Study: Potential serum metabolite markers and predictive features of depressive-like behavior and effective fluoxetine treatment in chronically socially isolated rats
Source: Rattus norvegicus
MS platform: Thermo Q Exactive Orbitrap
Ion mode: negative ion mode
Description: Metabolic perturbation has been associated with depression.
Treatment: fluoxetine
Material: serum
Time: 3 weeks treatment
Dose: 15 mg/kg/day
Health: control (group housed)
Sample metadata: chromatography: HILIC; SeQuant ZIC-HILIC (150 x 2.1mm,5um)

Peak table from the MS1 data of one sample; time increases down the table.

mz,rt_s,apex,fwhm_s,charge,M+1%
306.1015,257,5.5e4,39,-,-
151.0081,257,5.2e4,23,-,-
380.1748,257,5.2e4,16,-,-
583.2670,257,4.2e4,36,-,-
609.3650,257,4.2e4,16,-,-
220.9766,257,3.8e4,10,-,-
275.0579,257,3.0e4,39,-,-
244.0511,257,2.1e4,36,-,-
215.0677,257,2.0e4,23,-,-
318.0634,257,2.0e4,29,-,-
376.1434,257,2.0e4,10,-,-
161.0273,257,1.8e4,72,-,-
339.1996,257,1.4e4,20,-,-
124.5755,257,1.1e4,13,-,-
173.0465,257,1.0e4,20,-,-
133.0519,260,2.3e5,17,1,7
512.2685,260,1.8e5,17,1,31
185.0230,260,1.8e5,20,-,-
129.0207,260,1.7e5,115,-,-
145.0783,260,1.6e5,17,-,-
115.0221,260,1.1e5,33,-,-
303.0721,260,1.0e5,23,1,13
195.8115,260,1.0e5,23,-,-
146.0293,260,9.6e4,75,-,-
251.0861,260,7.4e4,17,-,-
198.0414,260,4.9e4,16,-,-
187.0200,260,4.3e4,13,-,-
173.9874,260,3.3e4,13,-,-
138.0320,260,3.2e4,23,-,-
217.0588,260,3.0e4,20,-,-
135.0311,260,2.5e4,33,-,-
158.0469,260,2.2e4,23,-,-
157.0139,260,2.2e4,39,-,-
232.0830,260,2.1e4,13,-,-
150.0363,260,2.1e4,13,-,-
217.0605,260,2.0e4,23,-,-
203.0377,260,1.7e4,26,-,-
109.0420,260,1.4e4,16,-,-
225.0620,260,1.1e4,20,-,-
186.0422,260,1.1e4,13,-,-
68.9957,260,9.9e3,33,-,-
155.0031,263,1.8e5,16,-,-
716.2787,263,1.1e5,17,1,37
140.0114,263,1.0e5,16,-,-
89.0158,263,7.6e4,39,-,-
89.0343,263,6.0e4,39,-,-
166.0519,263,5.8e4,59,-,-
142.0521,263,5.8e4,20,-,-
218.9971,263,4.9e4,20,-,-
398.1010,263,3.0e4,33,-,-
89.0427,263,2.2e4,20,-,-
391.2257,263,1.6e4,26,-,-
293.1761,263,1.3e4,20,-,-
137.0256,267,1.6e5,20,-,-
297.1190,267,9.8e4,13,-,-
231.0988,267,5.8e4,20,-,-
377.1458,267,4.8e4,20,-,-
287.0902,267,4.4e4,13,-,-
733.2824,267,2.8e4,10,-,-
238.9635,267,2.2e4,13,-,-
302.1147,267,1.8e4,13,-,-
253.0928,267,1.6e4,23,-,-
403.1972,267,1.4e4,20,-,-
711.3003,270,2.1e5,13,1,43
303.0180,270,2.0e5,23,1,15
227.9976,270,2.0e5,20,1,8
176.0573,270,1.9e5,20,-,-
390.0679,270,1.8e5,16,-,-
335.1348,270,1.2e5,20,1,17
429.9907,270,1.2e5,13,-,-
246.0077,270,1.1e5,20,-,-
363.0489,270,6.9e4,13,-,-
151.0412,270,5.3e4,26,-,-
269.9608,270,5.0e4,13,-,-
245.1142,270,4.6e4,20,-,-
451.9728,270,3.6e4,10,-,-
225.9856,270,3.3e4,20,-,-
453.0071,270,3.2e4,16,-,-
291.0892,270,2.6e4,23,-,-
223.0615,270,2.1e4,13,-,-
317.0694,270,2.0e4,13,-,-
645.1152,270,1.6e4,23,-,-
548.1442,273,1.1e5,20,1,26
409.0237,273,5.0e4,26,-,-
590.1553,273,4.2e4,13,-,-
581.3333,273,4.0e4,23,-,-
462.9677,273,3.4e4,26,-,-
677.1057,273,3.3e4,20,-,-
433.0559,273,2.9e4,16,-,-
444.1084,273,2.6e4,13,-,-
399.0506,273,2.6e4,20,-,-
458.1238,273,2.4e4,16,-,-
159.0309,273,1.4e4,33,-,-
137.8930,273,1.2e4,39,-,-
91.0043,277,3.5e5,29,1,4
79.9564,277,1.6e5,16,-,-
496.2738,277,1.5e5,36,1,27
89.0474,277,8.3e4,59,-,-
80.9654,277,7.8e4,16,-,-
212.0197,277,7.6e4,23,-,-
239.0776,277,6.8e4,39,-,-
229.0487,277,5.7e4,16,-,-
79.9549,277,4.7e4,20,-,-
389.0658,277,4.0e4,20,-,-
211.9799,277,3.6e4,23,-,-
170.8343,277,3.6e4,20,-,-
145.0154,277,2.3e4,49,-,-
655.0485,280,5.4e5,16,1,29
442.0384,280,4.5e5,20,1,19
132.0467,280,3.4e5,20,-,-
79.9570,280,1.7e5,23,-,-
638.0220,280,1.6e5,16,1,37
162.8401,280,1.2e5,23,-,-
160.8430,280,1.2e5,26,-,-
345.0552,280,8.4e4,16,-,-
491.0798,280,7.8e4,20,-,-
709.2841,280,6.4e4,26,1,51
327.0448,280,6.2e4,16,-,-
74.6775,280,6.1e4,16,-,-
470.0696,280,5.5e4,23,-,-
279.9896,280,4.9e4,26,-,-
360.0393,280,4.9e4,13,-,-
150.0206,280,4.2e4,16,-,-
89.0162,280,4.2e4,20,-,-
135.8959,280,4.1e4,29,-,-
466.0450,280,3.8e4,20,-,-
210.9944,280,3.4e4,20,-,-
794.3445,280,3.3e4,16,-,-
504.9687,280,3.2e4,16,-,-
310.1159,280,3.1e4,16,-,-
276.0181,280,2.7e4,26,-,-
187.8617,280,2.6e4,39,-,-
618.2232,280,2.6e4,23,-,-
498.1005,280,2.4e4,16,-,-
398.9356,280,2.4e4,20,-,-
168.8372,280,2.1e4,26,-,-
91.9744,280,1.9e4,49,-,-
311.9276,280,1.9e4,16,-,-
506.1339,280,1.9e4,16,-,-
386.0661,280,1.8e4,36,-,-
510.0710,280,1.4e4,20,-,-
246.0984,280,1.4e4,23,-,-
141.9248,280,1.3e4,20,-,-
229.9767,283,5.9e5,20,1,7
112.9870,283,5.2e5,10,-,-
212.0136,283,4.3e5,20,-,-
212.0115,283,3.2e5,16,-,-
212.0167,283,1.4e5,20,-,-
388.0346,283,1.1e5,23,-,-
108.0467,283,1.1e5,20,-,-
211.9865,283,1.0e5,20,-,-
212.0226,283,6.2e4,20,-,-
658.0130,283,4.5e4,16,-,-
157.0138,283,4.3e4,56,-,-
164.8370,283,3.9e4,26,-,-
242.0131,283,3.9e4,20,-,-
718.5215,283,3.9e4,23,-,-
442.9860,283,3.7e4,13,-,-
542.1121,283,3.5e4,13,-,-
885.0856,283,3.5e4,13,-,-
276.9847,283,2.7e4,16,-,-
736.1354,283,2.5e4,13,-,-
125.8745,283,1.9e4,23,-,-
179.8835,283,1.9e4,36,-,-
201.0355,283,1.9e4,33,-,-
169.8351,283,1.7e4,16,-,-
424.0040,283,1.6e4,16,-,-
131.0387,283,1.6e4,26,-,-
187.9426,283,1.4e4,36,-,-
178.9783,283,1.4e4,69,-,-
167.8376,283,1.4e4,16,-,-
141.8692,283,1.4e4,36,-,-
150.9926,283,1.1e4,46,-,-
563.0550,286,4.3e5,13,1,22
446.9937,286,3.2e5,29,1,18
134.8960,286,3.2e5,43,-,-
137.0368,286,2.5e5,10,-,-
445.0016,286,1.4e5,16,1,15
152.0363,286,1.0e5,20,-,-
136.8929,286,9.0e4,29,-,-
188.9505,286,8.4e4,43,-,-
278.0701,286,6.8e4,26,-,-
677.0303,286,5.6e4,23,-,-
211.9192,286,5.4e4,23,-,-
259.9873,286,1.6e4,16,-,-
221.0129,286,1.3e4,43,-,-
387.0506,290,5.7e4,26,-,-
89.0169,290,5.1e4,29,-,-
466.9832,290,4.1e4,16,-,-
431.0765,290,2.6e4,20,-,-
112.9871,293,5.0e5,13,-,-
173.0575,293,9.3e4,20,-,-
296.9798,293,6.9e4,16,-,-
246.9917,293,6.6e4,20,-,-
567.3176,293,1.6e4,20,-,-
343.1400,293,1.3e4,20,-,-
134.0485,296,2.8e5,16,-,-
133.0519,296,1.6e5,149,-,-
206.0135,296,1.1e5,16,-,-
299.0772,296,9.5e4,20,-,-
199.0386,296,7.3e4,20,-,-
209.0674,296,7.3e4,20,-,-
294.1019,296,6.3e4,23,-,-
158.0469,296,4.8e4,20,-,-
277.0829,296,3.3e4,16,-,-
405.2129,296,3.2e4,92,-,-
358.9551,296,3.1e4,16,-,-
489.9726,296,2.9e4,13,-,-
410.0164,296,2.1e4,23,-,-
531.1500,296,1.8e4,13,-,-
165.0778,296,1.8e4,13,-,-
204.0129,296,1.7e4,30,-,-
218.0674,299,2.1e5,20,-,-
254.9955,299,1.7e5,26,-,-
130.0522,299,1.2e5,33,-,-
197.8087,299,1.1e5,33,-,-
178.8813,299,9.2e4,26,-,-
220.9767,299,8.4e4,20,-,-
93.0101,299,4.8e4,56,-,-
248.0775,299,3.6e4,26,-,-
531.8538,299,3.0e4,23,-,-
255.0907,299,2.5e4,16,-,-
253.0927,299,1.9e4,33,-,-
176.9946,299,1.7e4,33,-,-
352.1432,299,1.6e4,36,-,-
118.0173,299,1.4e4,36,-,-
246.0665,299,1.3e4,26,-,-
297.1529,299,1.2e4,16,-,-
71.0139,303,1.2e5,33,-,-
293.1243,303,4.2e4,36,-,-
255.0039,303,3.9e4,20,-,-
527.9962,303,3.2e4,13,-,-
532.9519,303,3.1e4,13,-,-
312.9401,303,2.2e4,13,-,-
373.0384,303,1.9e4,20,-,-
162.0240,303,1.8e4,16,-,-
452.9954,303,1.6e4,13,-,-
417.1763,303,1.6e4,66,-,-
347.1345,303,1.3e4,30,-,-
201.8029,303,1.1e4,26,-,-
230.9971,306,6.6e5,23,1,8
185.0229,306,1.8e5,26,-,-
195.0517,306,1.4e5,40,-,-
149.0465,306,1.1e5,26,-,-
63.7466,306,1.1e5,23,-,-
176.0184,306,9.2e4,20,-,-
188.0030,306,9.1e4,20,-,-
323.0706,306,8.7e4,20,-,-
187.0201,306,5.8e4,30,-,-
131.0361,306,5.8e4,36,-,-
260.0019,306,5.2e4,33,-,-
259.0181,306,2.8e4,26,-,-
439.1604,306,2.0e4,13,-,-
112.0417,306,1.4e4,20,-,-
376.1434,306,1.3e4,30,-,-
164.0657,306,1.2e4,26,-,-
201.0389,306,1.1e4,26,-,-
553.3015,309,7.2e4,23,1,25
365.1202,309,5.2e4,13,-,-
378.1591,309,4.8e4,39,-,-
204.0518,309,3.8e4,20,-,-
212.0417,309,2.8e4,26,-,-
156.0314,309,2.0e4,23,-,-
306.1017,309,1.8e4,26,-,-
149.0352,309,1.4e4,40,-,-
373.1135,309,1.3e4,20,-,-
176.0457,309,1.3e4,23,-,-
345.1188,309,1.3e4,20,-,-
308.0735,313,4.8e5,16,1,13
335.1096,313,2.1e5,16,1,15
305.0336,313,1.6e5,20,1,20
458.0876,313,7.3e4,16,-,-
421.1101,313,5.7e4,16,-,-
433.1575,313,5.4e4,13,-,-
351.1046,313,5.1e4,16,-,-
125.0733,313,4.6e4,20,-,-
127.0526,313,2.4e4,36,-,-
169.0627,313,1.9e4,16,-,-
232.0830,313,1.5e4,13,-,-
310.1332,313,1.2e4,26,-,-
185.0133,316,6.3e5,20,1,4
91.0043,316,4.8e5,52,-,-
157.0283,316,4.3e5,10,-,-
92.0351,316,3.6e5,43,-,-
89.0221,316,3.0e5,43,-,-
167.0571,316,2.9e5,13,-,-
219.0685,316,2.1e5,13,-,-
159.0254,316,1.2e5,13,-,-
132.0315,316,1.2e5,20,-,-
250.0682,316,1.0e5,20,-,-
265.0828,316,8.6e4,16,-,-
211.0830,316,7.9e4,16,-,-
205.0723,316,6.4e4,30,-,-
73.0296,316,6.0e4,109,-,-
146.9672,316,5.5e4,33,-,-
308.1098,316,5.5e4,20,-,-
145.0630,316,5.3e4,20,-,-
235.0635,316,5.2e4,13,-,-
186.0416,316,4.5e4,16,-,-
218.0723,316,3.8e4,13,-,-
339.0542,316,3.7e4,26,-,-
223.0496,316,3.7e4,13,-,-
311.1684,316,3.5e4,72,-,-
281.0906,316,3.1e4,13,-,-
249.0790,316,3.1e4,13,-,-
236.0604,316,2.9e4,13,-,-
175.0177,316,2.9e4,20,-,-
413.1049,316,2.8e4,17,-,-
305.0687,316,2.8e4,13,-,-
272.0501,316,2.3e4,20,-,-
118.0061,316,2.0e4,112,-,-
348.1121,316,1.6e4,26,-,-
146.9843,316,1.4e4,26,-,-
144.0677,316,1.2e4,30,-,-
173.0464,316,1.2e4,23,-,-
325.0962,316,1.1e4,23,-,-
89.0226,319,2.8e5,49,-,-
411.1076,319,8.2e4,16,-,-
234.0080,319,7.7e4,17,-,-
421.1361,319,5.5e4,17,-,-
438.1264,319,4.0e4,16,-,-
337.0387,319,3.8e4,23,-,-
175.0194,319,2.3e4,20,-,-
102.9580,319,2.1e4,27,-,-
94.9259,319,1.9e4,30,-,-
323.0596,322,6.4e4,26,-,-
429.0820,322,6.4e4,13,-,-
89.0153,322,5.2e4,43,-,-
165.0778,322,2.6e4,13,-,-
232.9839,322,1.9e4,20,-,-
265.0753,322,1.8e4,17,-,-
269.9477,322,1.7e4,16,-,-
191.9946,322,1.4e4,66,-,-
88.0046,322,1.3e4,36,-,-
116.9222,322,1.2e4,69,-,-
456.0718,326,8.6e4,17,-,-
182.0230,326,6.1e4,20,-,-
123.0101,326,4.4e4,20,-,-
119.9483,326,4.3e4,40,-,-
489.1839,326,2.9e4,17,-,-
233.0127,326,2.0e4,17,-,-
143.0724,326,1.5e4,169,-,-
182.9975,326,1.3e4,13,-,-
357.0745,326,1.3e4,13,-,-
162.9793,326,1.1e4,33,-,-
120.9978,326,1.1e4,33,-,-
599.1301,326,1.0e4,20,-,-
419.0945,329,5.6e5,17,1,17
472.0664,329,2.9e5,13,1,18
521.0717,329,2.7e5,20,1,20
197.0462,329,2.0e5,23,-,-
431.1419,329,1.2e5,17,-,-
148.0415,329,5.6e4,20,-,-
294.0650,329,4.7e4,20,-,-
92.9287,329,3.6e4,43,-,-
480.1263,329,3.5e4,17,-,-
248.0236,329,3.4e4,17,-,-
79.9559,329,2.9e4,23,-,-
341.0796,329,2.8e4,20,-,-
175.0335,329,2.8e4,49,-,-
164.8370,329,2.7e4,27,-,-
394.1044,329,2.5e4,13,-,-
408.9607,329,2.2e4,17,-,-
539.2866,329,2.2e4,17,-,-
361.0884,329,2.1e4,23,-,-
121.0056,329,1.7e4,235,-,-
141.8691,329,1.7e4,20,-,-
248.9216,329,1.3e4,23,-,-
230.1149,332,4.7e5,20,1,10
110.0261,332,4.4e5,13,1,5
487.1317,332,4.3e5,13,1,20
331.0784,332,4.2e5,17,1,13
363.1047,332,4.1e5,17,1,18
111.0214,332,4.1e5,17,1,4
359.0732,332,2.6e5,13,-,-
200.0572,332,2.4e5,13,1,10
152.0364,332,1.8e5,17,1,11
140.0365,332,1.8e5,17,-,-
523.1082,332,1.5e5,13,-,-
122.0261,332,1.4e5,13,-,-
404.9665,332,1.1e5,20,-,-
375.1298,332,1.1e5,20,-,-
390.0978,332,1.1e5,17,-,-
474.1840,332,1.0e5,13,1,24
244.0597,332,9.8e4,13,-,-
406.9634,332,8.9e4,17,-,-
162.8401,332,8.4e4,23,-,-
160.8430,332,8.3e4,27,-,-
357.0555,332,6.5e4,17,-,-
311.0499,332,6.5e4,17,-,-
391.0995,332,6.2e4,17,-,-
371.0055,332,6.0e4,17,-,-
365.0659,332,5.1e4,13,-,-
367.0455,332,5.0e4,23,-,-
60.7666,332,4.8e4,13,-,-
82.0303,332,4.5e4,17,-,-
124.0416,332,4.4e4,20,-,-
138.0320,332,4.2e4,92,-,-
430.1104,332,4.1e4,17,-,-
454.1137,332,4.0e4,20,-,-
